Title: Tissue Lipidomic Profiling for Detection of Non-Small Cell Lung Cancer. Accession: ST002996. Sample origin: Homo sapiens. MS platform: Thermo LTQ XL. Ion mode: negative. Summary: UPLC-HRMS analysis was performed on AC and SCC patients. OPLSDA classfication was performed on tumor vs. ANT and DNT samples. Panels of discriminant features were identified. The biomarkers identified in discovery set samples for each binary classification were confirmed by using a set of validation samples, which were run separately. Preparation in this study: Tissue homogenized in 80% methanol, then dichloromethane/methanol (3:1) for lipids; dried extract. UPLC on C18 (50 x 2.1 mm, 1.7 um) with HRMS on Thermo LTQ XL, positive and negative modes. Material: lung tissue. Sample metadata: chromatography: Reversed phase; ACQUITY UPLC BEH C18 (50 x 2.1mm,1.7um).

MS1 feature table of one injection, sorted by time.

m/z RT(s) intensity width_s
117.0194 12 8.3e4 17
144.0192 13 2.7e5 14
212.9103 20 6.0e4 9
115.9194 23 1.3e5 12
116.9272 23 6.4e4 11
111.0069 26 1.3e5 10
308.0992 27 5.0e5 6
353.0704 27 4.9e5 9
333.0595 27 4.0e5 8
286.0603 27 3.8e5 14
206.1028 27 2.1e5 18
325.0324 29 5.7e5 8
244.8766 29 5.0e5 6
312.8648 29 4.7e5 8
315.0250 29 4.6e5 8
227.9831 29 4.5e5 8
228.9025 29 4.1e5 8
299.9191 29 4.1e5 12
186.9174 29 3.9e5 8
269.0437 29 3.8e5 10
191.9673 29 3.8e5 11
240.0100 29 3.8e5 11
461.0481 29 3.6e5 8
146.0812 29 3.4e5 11
206.0009 29 3.4e5 8
112.9802 29 3.1e5 16
333.9152 29 3.0e5 8
172.0219 29 2.9e5 13
240.9285 29 2.9e5 8
101.0230 29 2.6e5 17
369.0218 29 2.5e5 13
201.1239 29 2.5e5 11
260.8507 29 2.1e5 8
305.0477 29 2.1e5 10
414.0439 29 1.6e5 11
124.9868 29 1.6e5 10
279.0271 29 1.6e5 10
164.9532 31 5.9e5 8
103.0387 31 5.6e5 13
254.9055 31 5.5e5 8
